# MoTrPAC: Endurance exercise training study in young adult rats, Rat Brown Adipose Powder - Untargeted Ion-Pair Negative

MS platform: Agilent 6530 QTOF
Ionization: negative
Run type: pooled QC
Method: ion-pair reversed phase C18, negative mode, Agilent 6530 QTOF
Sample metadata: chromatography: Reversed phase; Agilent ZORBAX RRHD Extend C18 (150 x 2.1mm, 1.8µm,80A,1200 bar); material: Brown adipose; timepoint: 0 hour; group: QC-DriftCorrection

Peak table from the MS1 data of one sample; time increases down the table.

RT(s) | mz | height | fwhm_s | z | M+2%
259 | 342.971 | 2.3e3 | 4 | - | -
260 | 303.015 | 5.0e3 | 8 | 1 | -
260 | 200.973 | 3.3e3 | 7 | - | -
262 | 462.973 | 2.3e3 | 7 | - | -
262 | 282.942 | 2.2e3 | 6 | - | -
263 | 266.947 | 9.7e3 | 8 | - | -
263 | 335.050 | 6.2e3 | 6 | - | -
263 | 368.964 | 2.2e3 | 6 | - | -
264 | 267.942 | 3.4e3 | 6 | - | -
264 | 166.013 | 2.5e3 | 8 | - | -
265 | 165.006 | 9.0e3 | 10 | - | -
265 | 364.969 | 2.8e3 | 7 | - | -
266 | 197.032 | 9.0e3 | 9 | 1 | -
266 | 364.965 | 2.8e3 | 6 | - | -
267 | 341.001 | 2.5e3 | 5 | - | -
267 | 492.940 | 2.1e3 | 6 | - | -
268 | 429.950 | 4.7e3 | 18 | - | -
270 | 365.136 | 3.2e3 | 10 | - | -
271 | 316.979 | 4.5e3 | 19 | - | -
272 | 374.993 | 4.4e3 | 22 | - | -
272 | 423.000 | 3.4e3 | 14 | - | -
272 | 434.952 | 3.0e3 | 14 | - | -
272 | 558.959 | 2.5e3 | 7 | - | -
272 | 498.982 | 2.3e3 | 13 | - | -
273 | 299.007 | 6.4e3 | 16 | 1 | -
273 | 381.009 | 4.9e3 | 16 | - | -
273 | 480.985 | 3.7e3 | 14 | - | -
273 | 340.997 | 3.1e3 | 8 | - | -
273 | 331.982 | 2.2e3 | 35 | - | -
273 | 368.922 | 2.1e3 | 12 | - | -
274 | 234.976 | 1.1e4 | 19 | - | -
274 | 511.953 | 3.8e3 | 15 | - | -
274 | 516.955 | 3.2e3 | 17 | 1 | -
274 | 456.995 | 3.2e3 | 16 | - | -
274 | 476.962 | 2.6e3 | 16 | - | -
274 | 605.910 | 2.3e3 | 20 | - | -
274 | 598.956 | 2.1e3 | 10 | - | -
274 | 390.858 | 2.1e3 | 11 | - | -
275 | 392.965 | 4.7e3 | 16 | - | -
275 | 416.980 | 2.6e3 | 11 | - | -
275 | 574.952 | 2.5e3 | 12 | - | -
275 | 580.985 | 2.1e3 | 15 | - | -
276 | 398.982 | 5.1e3 | 61 | - | -
276 | 474.968 | 4.2e3 | 17 | - | -
276 | 232.870 | 3.4e3 | 15 | - | -
276 | 498.986 | 3.0e3 | 16 | - | -
276 | 463.012 | 2.8e3 | 12 | - | -
276 | 576.937 | 2.4e3 | 16 | - | -
276 | 482.981 | 2.2e3 | 15 | - | -
277 | 556.970 | 3.9e3 | 16 | - | -
277 | 199.851 | 2.5e3 | 51 | - | -
278 | 331.091 | 2.2e3 | 9 | - | -
280 | 404.064 | 7.8e3 | 10 | - | -
280 | 422.037 | 5.3e3 | 9 | - | -
280 | 509.122 | 5.2e3 | 6 | - | -
280 | 372.993 | 4.1e3 | 8 | - | -
280 | 504.040 | 3.8e3 | 10 | - | -
280 | 498.021 | 3.4e3 | 10 | - | -
280 | 486.066 | 3.4e3 | 9 | - | -
280 | 173.102 | 3.4e3 | 6 | - | -
280 | 485.033 | 2.8e3 | 6 | - | -
280 | 454.997 | 2.6e3 | 12 | - | -
280 | 529.090 | 2.5e3 | 4 | - | -
280 | 577.017 | 2.2e3 | 12 | - | -
280 | 591.125 | 2.2e3 | 6 | - | -
280 | 586.043 | 2.2e3 | 11 | - | -
280 | 436.149 | 2.1e3 | 6 | - | -
281 | 246.075 | 9.7e3 | 8 | - | -
281 | 337.026 | 9.5e3 | 8 | 1 | -
281 | 322.061 | 9.3e3 | 9 | 1 | -
281 | 340.034 | 6.9e3 | 8 | 1 | 40
281 | 500.003 | 6.3e3 | 5 | - | -
281 | 427.119 | 6.3e3 | 7 | 1 | -
281 | 445.092 | 5.1e3 | 6 | 1 | 47
281 | 360.163 | 3.6e3 | 6 | - | -
281 | 532.176 | 3.6e3 | 4 | - | -
281 | 451.112 | 3.5e3 | 4 | - | -
281 | 527.095 | 3.5e3 | 7 | - | -
281 | 337.928 | 3.3e3 | 9 | - | -
281 | 501.028 | 3.3e3 | 8 | - | -
281 | 419.029 | 3.0e3 | 7 | - | -
281 | 173.962 | 2.8e3 | 8 | - | -
281 | 103.921 | 2.7e3 | 9 | - | -
281 | 124.008 | 2.7e3 | 11 | - | -
281 | 503.007 | 2.7e3 | 7 | - | -
281 | 117.929 | 2.6e3 | 21 | - | -
281 | 550.151 | 2.6e3 | 4 | - | -
281 | 433.136 | 2.5e3 | 7 | - | -
281 | 614.180 | 2.4e3 | 6 | - | -
281 | 476.954 | 2.4e3 | 7 | - | -
281 | 495.015 | 2.4e3 | 9 | - | -
281 | 328.079 | 2.3e3 | 9 | - | -
281 | 603.081 | 2.3e3 | 5 | - | -
281 | 509.031 | 2.2e3 | 6 | - | -
282 | 280.013 | 2.9e3 | 7 | - | -
282 | 419.031 | 2.8e3 | 11 | - | -
282 | 524.087 | 2.5e3 | 6 | - | -
282 | 424.034 | 2.4e3 | 9 | - | -
282 | 609.098 | 2.4e3 | 6 | - | -
282 | 580.024 | 2.4e3 | 13 | - | -
282 | 303.989 | 2.3e3 | 7 | - | -
282 | 470.977 | 2.3e3 | 10 | - | -
282 | 537.002 | 2.2e3 | 11 | - | -
282 | 582.013 | 2.2e3 | 7 | - | -
283 | 480.050 | 2.3e3 | 9 | - | -
283 | 334.920 | 2.1e3 | 9 | - | -
284 | 118.925 | 4.2e3 | 50 | - | -
284 | 552.972 | 2.6e3 | 11 | - | -
284 | 631.957 | 2.1e3 | 47 | - | -
289 | 141.017 | 7.6e3 | 61 | - | -
290 | 394.958 | 2.4e3 | 18 | - | -
291 | 412.934 | 2.9e3 | 35 | - | -
293 | 383.114 | 3.7e3 | 11 | - | -
294 | 489.105 | 2.1e3 | 10 | - | -
295 | 966.000 | 8.1e3 | 3 | 1 | -
295 | 955.972 | 6.7e3 | 3 | - | -
295 | 1155.976 | 5.9e3 | 3 | - | -
295 | 1062.017 | 4.3e3 | 3 | - | -
295 | 1122.960 | 4.1e3 | 3 | - | -
295 | 1035.935 | 3.8e3 | 3 | - | -
296 | 645.089 | 4.7e3 | 12 | 1 | -
297 | 975.207 | 6.7e3 | 8 | 1 | -
297 | 447.922 | 5.7e3 | 49 | 1 | -
297 | 603.041 | 3.8e3 | 11 | 1 | -
297 | 660.054 | 3.4e3 | 10 | - | -
297 | 651.106 | 2.2e3 | 12 | - | -
298 | 569.103 | 1.1e4 | 10 | 1 | -
298 | 997.188 | 3.8e3 | 9 | 1 | -
298 | 627.017 | 3.7e3 | 11 | 1 | -
298 | 367.916 | 3.5e3 | 46 | - | -
298 | 410.939 | 2.9e3 | 45 | - | -
299 | 657.945 | 2.2e3 | 17 | - | -
300 | 429.949 | 4.6e3 | 50 | - | -
301 | 531.921 | 2.6e3 | 45 | - | -
301 | 491.964 | 2.2e3 | 49 | - | -
304 | 207.968 | 2.3e3 | 11 | - | -
305 | 267.935 | 5.9e3 | 41 | - | -
305 | 529.925 | 4.8e3 | 42 | - | -
305 | 236.972 | 4.5e3 | 63 | - | -
305 | 492.945 | 2.7e3 | 61 | - | -
305 | 611.925 | 2.3e3 | 35 | - | -
306 | 347.946 | 4.8e3 | 43 | - | -
306 | 353.963 | 2.5e3 | 25 | - | -
307 | 189.957 | 4.0e3 | 62 | - | -
307 | 435.966 | 3.1e3 | 70 | - | -
307 | 368.923 | 2.4e3 | 39 | - | -
309 | 525.005 | 4.3e3 | 7 | 1 | 25
309 | 463.022 | 3.5e3 | 10 | - | -
309 | 318.975 | 2.2e3 | 23 | - | -
315 | 449.917 | 2.8e3 | 43 | - | -
315 | 434.952 | 2.6e3 | 39 | - | -
315 | 407.906 | 2.3e3 | 36 | - | -
316 | 365.920 | 8.4e3 | 55 | - | -
316 | 249.979 | 7.2e3 | 58 | 1 | -
316 | 543.021 | 6.3e3 | 9 | - | -
316 | 415.980 | 2.1e3 | 59 | - | -
317 | 467.035 | 8.4e3 | 10 | 1 | -
317 | 544.979 | 7.9e3 | 9 | 1 | -
317 | 891.113 | 7.1e3 | 6 | 1 | 17
317 | 913.095 | 2.8e3 | 6 | - | -
317 | 558.986 | 2.6e3 | 7 | - | -
317 | 462.926 | 2.5e3 | 49 | - | -
317 | 625.024 | 2.4e3 | 9 | - | -
317 | 661.973 | 2.2e3 | 8 | - | -
317 | 515.973 | 2.1e3 | 6 | - | -
318 | 216.854 | 4.2e3 | 32 | - | -
318 | 557.986 | 4.0e3 | 10 | - | -
318 | 560.994 | 4.0e3 | 9 | - | -
318 | 593.949 | 3.3e3 | 17 | - | -
318 | 549.038 | 3.0e3 | 9 | - | -
318 | 579.970 | 2.9e3 | 9 | - | -
318 | 566.955 | 2.5e3 | 9 | 1 | -
319 | 517.142 | 2.7e3 | 5 | - | -
319 | 580.984 | 2.4e3 | 23 | - | -
319 | 124.008 | 2.2e3 | 16 | - | -
320 | 679.194 | 9.4e3 | 7 | 1 | -
320 | 455.995 | 3.0e3 | 60 | - | -
320 | 413.984 | 2.1e3 | 51 | - | -
321 | 340.995 | 2.3e3 | 40 | - | -
323 | 415.062 | 5.0e3 | 6 | - | -
323 | 432.983 | 4.3e3 | 5 | - | -
323 | 681.207 | 2.7e3 | 5 | - | -
325 | 293.048 | 4.4e3 | 6 | - | -
325 | 329.966 | 3.1e3 | 7 | - | -
325 | 345.960 | 3.0e3 | 5 | - | -
325 | 445.911 | 2.6e3 | 6 | - | -
325 | 332.975 | 2.6e3 | 11 | - | -
325 | 414.978 | 2.1e3 | 10 | - | -
326 | 135.030 | 1.0e4 | 8 | - | -
326 | 247.963 | 3.8e3 | 10 | - | -
326 | 195.051 | 3.4e3 | 6 | - | -
326 | 293.018 | 3.4e3 | 9 | - | -
326 | 369.035 | 2.6e3 | 6 | - | -
326 | 451.035 | 2.5e3 | 5 | - | -
326 | 232.995 | 2.1e3 | 7 | - | -
327 | 241.012 | 3.4e3 | 6 | - | -
329 | 201.958 | 2.4e3 | 62 | - | -
331 | 841.246 | 6.9e3 | 10 | 1 | -
331 | 544.147 | 4.8e3 | 6 | 1 | -
331 | 546.159 | 2.3e3 | 6 | - | -
331 | 586.934 | 2.1e3 | 38 | - | -
332 | 422.932 | 4.6e3 | 42 | - | -
332 | 461.987 | 2.8e3 | 6 | - | -
333 | 388.979 | 8.2e3 | 6 | 1 | -
333 | 621.977 | 4.9e3 | 5 | 1 | -
333 | 645.051 | 4.6e3 | 4 | - | -
333 | 386.978 | 4.5e3 | 6 | - | -
333 | 558.162 | 4.5e3 | 8 | 1 | -
333 | 467.973 | 4.4e3 | 5 | - | -
333 | 453.010 | 4.4e3 | 6 | - | -
333 | 603.003 | 3.7e3 | 4 | - | -
333 | 410.957 | 2.8e3 | 5 | - | -
333 | 651.068 | 2.8e3 | 5 | - | -
333 | 437.044 | 2.7e3 | 7 | - | -
333 | 503.944 | 2.4e3 | 10 | - | -
333 | 355.961 | 2.3e3 | 4 | - | -
333 | 470.983 | 2.1e3 | 5 | - | -
333 | 561.931 | 2.1e3 | 4 | - | -
334 | 599.995 | 1.0e4 | 4 | 1 | -
334 | 445.991 | 8.2e3 | 5 | - | -
334 | 473.002 | 6.8e3 | 5 | - | -
334 | 560.177 | 5.7e3 | 11 | 1 | -
334 | 371.007 | 5.4e3 | 6 | - | -
334 | 385.971 | 5.4e3 | 5 | - | -
334 | 403.982 | 5.0e3 | 5 | - | -
334 | 576.173 | 3.5e3 | 6 | - | -
334 | 865.093 | 3.2e3 | 4 | - | -
334 | 874.042 | 2.8e3 | 4 | - | -
334 | 668.990 | 2.7e3 | 5 | - | -
334 | 543.960 | 2.6e3 | 6 | - | -
334 | 443.888 | 2.5e3 | 5 | - | -
334 | 468.981 | 2.5e3 | 5 | - | -
334 | 667.036 | 2.3e3 | 4 | - | -
335 | 431.029 | 6.1e3 | 6 | - | -
335 | 214.989 | 3.1e3 | 5 | - | -
335 | 442.073 | 2.8e3 | 5 | - | -
335 | 363.922 | 2.3e3 | 56 | - | -
336 | 465.065 | 3.8e3 | 7 | - | -
336 | 433.176 | 3.2e3 | 6 | - | -
336 | 159.940 | 3.1e3 | 5 | - | -
336 | 362.292 | 2.7e3 | 5 | - | -
337 | 390.980 | 6.3e3 | 4 | - | -
337 | 232.976 | 4.3e3 | 30 | - | -
337 | 517.971 | 4.2e3 | 10 | - | -
337 | 469.035 | 3.1e3 | 6 | - | -
338 | 317.968 | 4.4e3 | 10 | - | -
338 | 342.924 | 4.3e3 | 7 | - | -
338 | 202.929 | 3.5e3 | 9 | - | -
338 | 288.951 | 3.4e3 | 9 | - | -
338 | 479.915 | 3.2e3 | 4 | - | -
338 | 521.956 | 2.7e3 | 8 | - | -
338 | 273.943 | 2.6e3 | 6 | - | -
338 | 431.960 | 2.5e3 | 11 | - | -
338 | 103.921 | 2.2e3 | 25 | - | -
339 | 417.948 | 1.1e4 | 6 | - | -
339 | 449.974 | 1.0e4 | 6 | - | -
339 | 363.974 | 9.8e3 | 9 | 1 | -
339 | 303.953 | 9.1e3 | 9 | 1 | 19
339 | 130.945 | 8.8e3 | 20 | - | -
339 | 399.939 | 5.6e3 | 8 | - | -
339 | 99.926 | 4.5e3 | 16 | - | -
339 | 445.979 | 4.3e3 | 9 | - | -
339 | 402.946 | 4.1e3 | 7 | - | -
339 | 424.928 | 3.5e3 | 6 | - | -
339 | 270.978 | 3.3e3 | 10 | - | -
339 | 330.999 | 3.1e3 | 9 | - | -
339 | 288.949 | 2.7e3 | 11 | - | -
339 | 518.891 | 2.6e3 | 10 | - | -
339 | 255.932 | 2.5e3 | 4 | - | -
339 | 598.945 | 2.4e3 | 7 | - | -
340 | 132.924 | 9.8e3 | 12 | - | -
340 | 595.939 | 8.3e3 | 6 | 1 | -
340 | 369.008 | 5.8e3 | 6 | - | -
340 | 57.036 | 4.7e3 | 6 | - | -
340 | 111.009 | 4.7e3 | 6 | - | -
340 | 175.024 | 4.6e3 | 6 | - | -
340 | 648.200 | 4.4e3 | 6 | - | -
340 | 365.036 | 4.3e3 | 5 | - | -
340 | 384.973 | 4.2e3 | 6 | - | -
340 | 499.952 | 4.1e3 | 7 | - | -
340 | 308.988 | 4.0e3 | 6 | - | -
340 | 181.012 | 3.8e3 | 7 | - | -
340 | 146.046 | 3.6e3 | 8 | - | -
340 | 324.094 | 3.5e3 | 5 | - | -
340 | 191.020 | 3.3e3 | 5 | - | -
340 | 451.008 | 3.2e3 | 6 | - | -
340 | 575.936 | 2.9e3 | 7 | - | -
340 | 444.940 | 2.7e3 | 6 | - | -
340 | 189.005 | 2.6e3 | 5 | - | -
340 | 450.969 | 2.5e3 | 9 | - | -
340 | 427.965 | 2.5e3 | 13 | - | -
340 | 444.993 | 2.5e3 | 6 | - | -
340 | 433.964 | 2.4e3 | 8 | - | -
340 | 466.975 | 2.2e3 | 10 | - | -
340 | 404.940 | 2.2e3 | 4 | - | -
341 | 99.009 | 1.1e4 | 6 | - | -
341 | 496.026 | 1.0e4 | 7 | 1 | 42
341 | 115.921 | 5.1e3 | 10 | - | -
341 | 145.014 | 4.4e3 | 8 | - | -
341 | 593.948 | 3.9e3 | 6 | - | -
341 | 124.008 | 3.5e3 | 8 | - | -
341 | 85.030 | 2.3e3 | 6 | - | -
341 | 339.921 | 2.1e3 | 13 | - | -
342 | 380.031 | 8.5e3 | 6 | - | -
342 | 589.106 | 5.7e3 | 5 | 1 | 49
342 | 593.031 | 4.9e3 | 6 | - | -
342 | 575.020 | 4.6e3 | 5 | - | -
342 | 689.019 | 4.4e3 | 6 | 1 | -
342 | 525.044 | 4.1e3 | 5 | 1 | -
342 | 397.032 | 3.8e3 | 7 | - | -
342 | 669.015 | 3.7e3 | 6 | - | -
342 | 521.962 | 2.7e3 | 8 | 1 | -
342 | 516.007 | 2.5e3 | 5 | - | -
342 | 462.033 | 2.5e3 | 6 | - | -
342 | 481.030 | 2.5e3 | 6 | - | -
342 | 107.037 | 2.4e3 | 5 | - | -
342 | 509.966 | 2.3e3 | 10 | - | -
342 | 1165.349 | 2.1e3 | 6 | - | -
343 | 141.017 | 7.1e3 | 10 | - | -
343 | 475.010 | 5.8e3 | 8 | 1 | -
343 | 349.013 | 5.7e3 | 5 | 1 | -
343 | 399.029 | 5.5e3 | 7 | - | -
343 | 521.046 | 4.9e3 | 7 | - | -
343 | 100.934 | 4.4e3 | 13 | - | -
343 | 312.095 | 4.0e3 | 6 | - | -
343 | 434.992 | 3.4e3 | 4 | - | -
343 | 366.014 | 3.2e3 | 7 | - | -
343 | 668.101 | 3.0e3 | 5 | - | -
343 | 479.954 | 2.6e3 | 4 | - | -
343 | 413.002 | 2.4e3 | 11 | - | -
343 | 552.982 | 2.3e3 | 5 | - | -
343 | 370.953 | 2.2e3 | 11 | - | -
343 | 555.990 | 2.2e3 | 5 | - | -
344 | 302.067 | 7.1e3 | 6 | - | -
344 | 557.010 | 3.4e3 | 4 | - | -
344 | 554.985 | 3.0e3 | 7 | - | -
344 | 464.033 | 3.0e3 | 7 | - | -
344 | 597.032 | 2.8e3 | 7 | 1 | -
345 | 471.105 | 2.5e3 | 7 | - | -
346 | 504.935 | 2.3e3 | 9 | - | -
347 | 234.977 | 5.2e3 | 11 | - | -
347 | 447.924 | 2.6e3 | 6 | - | -
347 | 211.960 | 2.6e3 | 9 | - | -
348 | 365.920 | 4.7e3 | 10 | 1 | 43
348 | 251.975 | 3.5e3 | 8 | - | -
348 | 263.994 | 2.5e3 | 26 | - | -
352 | 209.032 | 7.6e3 | 9 | 1 | -
352 | 321.963 | 2.5e3 | 8 | - | -
352 | 228.946 | 2.1e3 | 9 | - | -
353 | 308.100 | 9.0e3 | 6 | - | -
353 | 119.036 | 4.2e3 | 5 | - | -
353 | 500.126 | 3.7e3 | 5 | - | -
354 | 102.977 | 8.2e3 | 6 | - | -
354 | 554.150 | 5.8e3 | 4 | - | -
354 | 437.071 | 4.7e3 | 4 | - | -
354 | 185.014 | 2.7e3 | 6 | - | -
354 | 455.082 | 2.7e3 | 4 | - | -
354 | 591.178 | 2.4e3 | 5 | - | -
355 | 419.966 | 3.2e3 | 3 | - | -
355 | 966.002 | 2.3e3 | 6 | - | -
356 | 316.035 | 9.9e3 | 5 | 1 | -
356 | 147.031 | 9.5e3 | 10 | 1 | -
356 | 465.970 | 8.5e3 | 4 | 1 | -
356 | 759.724 | 6.2e3 | 4 | - | -
356 | 87.010 | 5.8e3 | 9 | - | -
356 | 343.022 | 4.1e3 | 5 | - | -
356 | 401.059 | 4.1e3 | 4 | - | -
356 | 163.026 | 3.7e3 | 5 | - | -
356 | 406.076 | 3.4e3 | 3 | - | -
356 | 57.036 | 3.1e3 | 7 | - | -
356 | 378.111 | 2.6e3 | 4 | - | -
356 | 419.069 | 2.5e3 | 5 | - | -
356 | 383.047 | 2.4e3 | 8 | - | -
356 | 560.175 | 2.3e3 | 5 | - | -
357 | 129.020 | 7.6e3 | 5 | - | -
357 | 790.654 | 6.9e3 | 5 | - | -
357 | 737.743 | 5.0e3 | 3 | - | -
357 | 296.010 | 3.2e3 | 5 | - | -
357 | 288.998 | 2.7e3 | 5 | - | -
357 | 314.020 | 2.4e3 | 4 | - | -
357 | 692.678 | 2.3e3 | 4 | - | -
357 | 1037.930 | 2.2e3 | 4 | - | -
357 | 348.845 | 2.1e3 | 5 | - | -
358 | 586.855 | 6.2e3 | 4 | - | -
358 | 544.797 | 5.3e3 | 5 | - | -
358 | 101.026 | 3.5e3 | 7 | - | -
358 | 448.818 | 2.7e3 | 5 | - | -
358 | 642.774 | 2.7e3 | 5 | - | -
358 | 276.862 | 2.3e3 | 4 | - | -
359 | 618.162 | 6.3e3 | 5 | - | -
359 | 446.821 | 5.4e3 | 6 | - | -
359 | 510.859 | 4.6e3 | 6 | - | -
359 | 716.138 | 4.5e3 | 4 | 1 | -
360 | 216.929 | 9.7e3 | 8 | - | -
360 | 842.737 | 8.4e3 | 6 | - | -
360 | 428.849 | 7.3e3 | 9 | - | -
360 | 762.733 | 4.6e3 | 5 | - | -
360 | 728.794 | 4.4e3 | 5 | - | -
360 | 836.097 | 3.3e3 | 4 | - | -
360 | 860.709 | 3.0e3 | 5 | - | -
